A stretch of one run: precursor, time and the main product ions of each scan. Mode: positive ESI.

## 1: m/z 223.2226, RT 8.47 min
205.0637; 100 | 122.0589; 21 | 181.0773; 21 | 203.2146; 16 | 120.9906; 12 | 201.0449; 11
203.9525; 11 | 161.0115; 8 | 183.1310; 8 | 197.0569; 7 | 165.1732; 7 | 212.7723; 7
147.0635; 7 | 187.1154; 7 | 137.0697; 6 | 205.9216; 6 | 108.9904; 5 | 162.9922; 5
177.0666; 4 | 175.1419; 4 | 185.2039; 4

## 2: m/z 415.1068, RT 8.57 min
119.0792; 100 | 295.0288; 24 | 397.1739; 17 | 133.0909; 13 | 277.0728; 13 | 279.0775; 10
195.0901; 7 | 247.0080; 6 | 151.0187; 5 | 120.1143; 5 | 127.0597; 5 | 258.9579; 4
199.0772; 3 | 398.1509; 3 | 117.0959; 3 | 396.2221; 3 | 145.0536; 3 | 248.1663; 2
296.0485; 2

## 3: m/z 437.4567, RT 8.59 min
303.1019; 100 | 304.0786; 21 | 407.1442; 17 | 419.2949; 13 | 421.2490; 11 | 418.1339; 8
420.1780; 7 | 187.0640; 7 | 168.9168; 7 | 279.1609; 6 | 367.1904; 6 | 401.1760; 6
339.1298; 6 | 375.1912; 5 | 183.1031; 5 | 259.0748; 5 | 416.1780; 5 | 281.1017; 5
369.0219; 5 | 247.0411; 5 | 383.1945; 5 | 423.2720; 5 | 307.1483; 4 | 389.2614; 4
308.9625; 4 | 265.0563; 4 | 227.9911; 4 | 250.1467; 4

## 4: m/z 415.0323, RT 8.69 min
119.1293; 100 | 295.0453; 24 | 277.0714; 17 | 165.0886; 16 | 251.0807; 16 | 151.0304; 16
397.1541; 13 | 279.0811; 12 | 133.0378; 11 | 120.0333; 9 | 396.3063; 7 | 247.0137; 6
167.0251; 6 | 127.0494; 6 | 123.0930; 5 | 395.2051; 5 | 195.0494; 5 | 181.0605; 5
117.1085; 5 | 145.0559; 5 | 294.8048; 5 | 182.9210; 4 | 296.0344; 4 | 152.0710; 4
239.0397; 3 | 373.1137; 3 | 208.0041; 3 | 183.1214; 3

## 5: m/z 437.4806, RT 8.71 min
303.0453; 100 | 419.2094; 51 | 291.1075; 30 | 421.2361; 28 | 281.1797; 21 | 239.1413; 18
304.0807; 15 | 391.2281; 14 | 318.1153; 14 | 297.0790; 13 | 283.1698; 13 | 279.2260; 12
235.2050; 12 | 321.2617; 12 | 171.1830; 11 | 319.1508; 11 | 277.2430; 11 | 265.1680; 11
191.0331; 10 | 280.2098; 9 | 418.0919; 9 | 420.1221; 9 | 261.1173; 9 | 402.1664; 8
377.1640; 8 | 420.3041; 8 | 209.0804; 8 | 267.1451; 8

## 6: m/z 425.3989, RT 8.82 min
407.2524; 100 | 406.3253; 36 | 408.2396; 30 | 389.2792; 21 | 267.1682; 14 | 365.1188; 10
387.4246; 9 | 382.1649; 8 | 409.2670; 8 | 263.1235; 7 | 405.3105; 7 | 305.1590; 7
396.2917; 7 | 386.3261; 7 | 393.1772; 7 | 299.1345; 7 | 327.2413; 7 | 306.1401; 7
390.3328; 6 | 319.0152; 6 | 279.1365; 6 | 414.6862; 6 | 395.3408; 6 | 312.1498; 6
388.2160; 6 | 379.2640; 5 | 366.2160; 5 | 253.1073; 5

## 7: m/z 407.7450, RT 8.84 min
389.2526; 100 | 390.1833; 47 | 388.2612; 38 | 281.1187; 33 | 337.2090; 32 | 391.2419; 25
283.1865; 22 | 323.1667; 19 | 263.1302; 18 | 347.1041; 18 | 379.2741; 15 | 209.2064; 15
249.9995; 15 | 364.1905; 14 | 243.2052; 13 | 363.1503; 12 | 291.1757; 12 | 351.1929; 11
267.0392; 11 | 349.2702; 11 | 306.1896; 11 | 142.0167; 11 | 143.0658; 11 | 372.1845; 10
365.2691; 10 | 233.1363; 10 | 295.0062; 9 | 353.2222; 9

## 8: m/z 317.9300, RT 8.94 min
300.2864; 100 | 282.2852; 64 | 120.0880; 14 | 301.3041; 13 | 265.2425; 10 | 270.3361; 8
272.2520; 7 | 283.2691; 6 | 264.2332; 5 | 252.3076; 4 | 219.0262; 4 | 299.0844; 3
219.9834; 3 | 151.1628; 3 | 241.1588; 3

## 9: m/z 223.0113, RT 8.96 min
122.1048; 100 | 204.9973; 75 | 181.1228; 62 | 202.0444; 21 | 183.1170; 19 | 165.0930; 15
180.1813; 14 | 138.0738; 11 | 203.0445; 10 | 163.0221; 10 | 134.8968; 10 | 178.0786; 8
221.1780; 8 | 219.8440; 8 | 177.0351; 7

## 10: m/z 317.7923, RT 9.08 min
300.1989; 100 | 219.0060; 33 | 196.1208; 29 | 299.1295; 28 | 270.1244; 24 | 216.9400; 24
282.2973; 23 | 301.0738; 20 | 220.0589; 17 | 102.1376; 15 | 288.2936; 13 | 289.3253; 13
271.2473; 12 | 286.2151; 12 | 270.3203; 12 | 258.1353; 12 | 300.6780; 12 | 297.8787; 10
216.0547; 10 | 120.0540; 10 | 244.1954; 9 | 298.1379; 8 | 105.1182; 8 | 272.0226; 8
265.1951; 8 | 273.1582; 7 | 235.2530; 7 | 210.0530; 7

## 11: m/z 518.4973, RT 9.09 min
500.2827; 100 | 184.0582; 89 | 501.3667; 30 | 499.2788; 11 | 482.3219; 9 | 454.0567; 8
363.0685; 7 | 475.2664; 7 | 477.8357; 6 | 418.2759; 6 | 493.8663; 6 | 430.2760; 6
502.2259; 6 | 483.1626; 5 | 474.2131; 5 | 487.0728; 5 | 516.7521; 5 | 329.1903; 5
265.2028; 5 | 509.2209; 5 | 470.9861; 5 | 310.9764; 5 | 473.2788; 5 | 399.0228; 5
481.4174; 5 | 323.2092; 5 | 480.7119; 5 | 459.0254; 4

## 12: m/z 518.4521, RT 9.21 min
500.2772; 100 | 501.2758; 26 | 184.0184; 21 | 502.2528; 5 | 499.3667; 3 | 379.3876; 3
498.7449; 3 | 482.2547; 2 | 409.2001; 2 | 503.3836; 2

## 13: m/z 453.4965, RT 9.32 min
175.1319; 100 | 434.2274; 20 | 176.0740; 17 | 435.2348; 14 | 436.2661; 8 | 279.1776; 7
311.3047; 6 | 437.0875; 5 | 426.1516; 5 | 444.6576; 5 | 443.2393; 5 | 355.2615; 4
328.1909; 4 | 417.3496; 4 | 265.0954; 4 | 409.2202; 4 | 377.1216; 4 | 228.2058; 4
406.9735; 3 | 339.1674; 3 | 396.1866; 3 | 411.1440; 3 | 318.9556; 3 | 334.1789; 3
299.0737; 3 | 354.9926; 3 | 437.3961; 3 | 341.2014; 3

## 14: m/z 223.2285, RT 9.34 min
205.0670; 100 | 122.0752; 53 | 165.0593; 51 | 203.0399; 41 | 181.0780; 29 | 200.1186; 20
198.9088; 19 | 203.9233; 17 | 182.9933; 17 | 176.8972; 14 | 175.0825; 14 | 199.9277; 11
179.0788; 10 | 210.9439; 10

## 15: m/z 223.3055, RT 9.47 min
205.1177; 100 | 165.0479; 75 | 181.0219; 69 | 212.0872; 38 | 195.1468; 31 | 137.0668; 29
123.0788; 27 | 203.1703; 23 | 205.9987; 23 | 194.0534; 17 | 200.9764; 17 | 204.0845; 17
109.1462; 15 | 147.0187; 15

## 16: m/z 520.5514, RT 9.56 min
184.0544; 100 | 502.2717; 73 | 503.2645; 19 | 185.0414; 5 | 504.3042; 3

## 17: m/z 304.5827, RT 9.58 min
212.2518; 100 | 234.1411; 81 | 286.1694; 36 | 280.7766; 24 | 287.1653; 22 | 244.9977; 14
257.1744; 12 | 285.2295; 11 | 276.9072; 9 | 213.2305; 9 | 223.0453; 9 | 230.0491; 8
202.1157; 7 | 281.7439; 7 | 242.9924; 6 | 235.1467; 6 | 302.8965; 5 | 249.0676; 5
232.2092; 5 | 241.0843; 5 | 206.0845; 4 | 173.0532; 4

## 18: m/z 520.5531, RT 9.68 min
502.2757; 100 | 184.0520; 72 | 503.3013; 31 | 365.1064; 9 | 315.1323; 6 | 504.2899; 6
501.2379; 5 | 185.0757; 3 | 473.1597; 3 | 457.1574; 3 | 356.2857; 3 | 177.0925; 2
485.2468; 2 | 460.9830; 2 | 484.3026; 2

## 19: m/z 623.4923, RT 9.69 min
423.1640; 100 | 551.1717; 74 | 369.1153; 73 | 606.1921; 67 | 569.1593; 65 | 477.2955; 62
323.1455; 53 | 495.2128; 51 | 363.0690; 40 | 424.1831; 31 | 563.3319; 28 | 496.2487; 23
605.3044; 23 | 342.0886; 22 | 511.8342; 22 | 553.1788; 22 | 561.2413; 21 | 324.1401; 20
359.2132; 20 | 517.8281; 20 | 292.1197; 19 | 606.4326; 18 | 349.1787; 18 | 504.2441; 17
577.2053; 17 | 291.0546; 17 | 604.4440; 17 | 543.0897; 16

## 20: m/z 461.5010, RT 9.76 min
305.0954; 100 | 255.1291; 34 | 306.1008; 14 | 304.1382; 9 | 307.1326; 6 | 256.1080; 4
443.2782; 4

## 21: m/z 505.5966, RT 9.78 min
349.1752; 100 | 299.1265; 63 | 489.2029; 14 | 350.1430; 14 | 348.1660; 13 | 487.1407; 13
300.1051; 12 | 351.1404; 12 | 486.3233; 9 | 488.3507; 6 | 445.1388; 5 | 449.2053; 5
460.1884; 4 | 375.3239; 4 | 470.2950; 4 | 487.4653; 4 | 347.2183; 4 | 420.2414; 4
455.9730; 4 | 447.8401; 3 | 485.0733; 3 | 394.1997; 3 | 461.3076; 3 | 459.2752; 3
474.7410; 3 | 384.3656; 3 | 496.2448; 3 | 295.1442; 3

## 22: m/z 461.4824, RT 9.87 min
305.1139; 100 | 255.1370; 36 | 306.0880; 19 | 362.3166; 16 | 443.2588; 11 | 442.3038; 10
304.1276; 10 | 445.2031; 7 | 444.2535; 6 | 425.3027; 6 | 256.1510; 5 | 441.1451; 5
307.1288; 5 | 202.1240; 4 | 418.3376; 3 | 441.9800; 3 | 427.2707; 3 | 419.9982; 3
419.0416; 3 | 414.1245; 3 | 453.2435; 2 | 361.6781; 2 | 417.0965; 2 | 456.9609; 2
363.1970; 2 | 420.8870; 2 | 363.4086; 2 | 447.3656; 2

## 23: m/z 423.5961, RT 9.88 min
405.2507; 100 | 265.1337; 71 | 263.0974; 54 | 387.2426; 43 | 321.1149; 35 | 406.2177; 35
283.0997; 31 | 223.1105; 28 | 171.0624; 24 | 237.1194; 23 | 281.0939; 23 | 305.1705; 19
225.0661; 14 | 193.1089; 14 | 289.1462; 14 | 317.1994; 14 | 303.1634; 14 | 318.1054; 14
215.1168; 13 | 209.1161; 13 | 185.0896; 13 | 235.0316; 13 | 221.1180; 12 | 224.2460; 12
261.1052; 12 | 211.1040; 11 | 407.0398; 11 | 395.9215; 11

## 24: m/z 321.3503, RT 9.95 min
179.1257; 100 | 265.1379; 86 | 303.1964; 70 | 123.1009; 18 | 304.2439; 15 | 261.2071; 15
253.1478; 14 | 266.1353; 12 | 180.1544; 11 | 187.1611; 11 | 205.1172; 10 | 119.1402; 8
145.1263; 8 | 275.2176; 7 | 121.1378; 7 | 247.1420; 7 | 167.1244; 7 | 109.1369; 7
137.1272; 6 | 165.1788; 6 | 285.2295; 6 | 215.1082; 6 | 191.0852; 6 | 139.1504; 6
149.1447; 6 | 177.1752; 5 | 107.1229; 5 | 105.1115; 5

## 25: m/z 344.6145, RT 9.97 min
300.3484; 100 | 102.1240; 80 | 120.0951; 68 | 230.1945; 19 | 121.1339; 12 | 326.9949; 11
276.0532; 10 | 163.0445; 10 | 286.2012; 8 | 239.9911; 6 | 283.0841; 6 | 103.0109; 6
300.9286; 6 | 284.1151; 5 | 175.1780; 5 | 297.9109; 5 | 322.8694; 5 | 221.2408; 5
178.0530; 4 | 195.9906; 4 | 298.3066; 4 | 328.1458; 4 | 309.2720; 4 | 172.8974; 4
299.3656; 3 | 243.3030; 3 | 245.0180; 3

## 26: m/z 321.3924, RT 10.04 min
179.1546; 100 | 303.2141; 79 | 265.1466; 76 | 180.0823; 17 | 253.1028; 17 | 261.2022; 16
187.1019; 13 | 123.0814; 13 | 304.1664; 11 | 167.1551; 11 | 165.1042; 10 | 275.2268; 10
247.0874; 9 | 145.1153; 9 | 159.0544; 9 | 191.1032; 8 | 266.1880; 8 | 135.0706; 8
161.0900; 8 | 133.1348; 8 | 149.1256; 8 | 205.1472; 8 | 285.1361; 8 | 229.1035; 7
163.1376; 6 | 177.1743; 6 | 215.0248; 6 | 277.1577; 6

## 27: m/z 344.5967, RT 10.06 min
120.1035; 100 | 300.2847; 84 | 240.1732; 74 | 244.8816; 38 | 282.1431; 31 | 301.2319; 27
326.1436; 27 | 339.9594; 25 | 283.2352; 21 | 327.1791; 20 | 328.1155; 20 | 162.9787; 17
325.2380; 17 | 308.2649; 15 | 215.2121; 15 | 189.8655; 15 | 314.2014; 13 | 178.1728; 13
284.0757; 13 | 244.9855; 11 | 306.0844; 11

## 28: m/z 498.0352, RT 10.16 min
480.3499; 100 | 478.3372; 84 | 481.3527; 27 | 479.3380; 23 | 184.0527; 19 | 236.0994; 9
419.2326; 2

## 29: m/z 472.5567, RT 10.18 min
453.3358; 100 | 454.3371; 83 | 455.2661; 38 | 216.1493; 21 | 437.1977; 14 | 360.1372; 13
198.1093; 13 | 450.8446; 12 | 349.1096; 11 | 456.2337; 11 | 217.1445; 9 | 285.1673; 9
454.9154; 9 | 455.4938; 9 | 163.1408; 8 | 452.1566; 8 | 313.1771; 8 | 210.8968; 8
398.2558; 7 | 385.1194; 7 | 256.8635; 7 | 453.7991; 7 | 457.3944; 7 | 467.6559; 7
443.9081; 7 | 470.9839; 7 | 367.2837; 7 | 430.1248; 7

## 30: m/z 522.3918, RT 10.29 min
184.0528; 100 | 504.3076; 67 | 505.3350; 32 | 315.1562; 21 | 503.2351; 15 | 441.3576; 5
506.4486; 5 | 397.1636; 5 | 403.2365; 5 | 499.7627; 5 | 347.0507; 4 | 500.8608; 4
445.1780; 4 | 485.9388; 4 | 504.6773; 4 | 476.2338; 4 | 440.7100; 4 | 368.1558; 3
204.0239; 3 | 513.7693; 3 | 469.1219; 3 | 520.6160; 3 | 512.1063; 3 | 434.2961; 3
465.4331; 3 | 480.1665; 3 | 184.9882; 3 | 316.0748; 3

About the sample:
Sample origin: Fungi
Mass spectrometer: amaZon X
Preparation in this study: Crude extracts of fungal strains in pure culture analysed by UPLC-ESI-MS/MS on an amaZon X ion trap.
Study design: Crude extracts of many fungal strains isolated from plant root endosphere were profiled by UPLC-ESI-MS/MS for chemotaxonomy. Each run is a different strain in pure culture.
Setting: root endosphere isolate
Method: UPLC-ESI-MS/MS, amaZon X
Material: crude extract of pure fungal culture
Data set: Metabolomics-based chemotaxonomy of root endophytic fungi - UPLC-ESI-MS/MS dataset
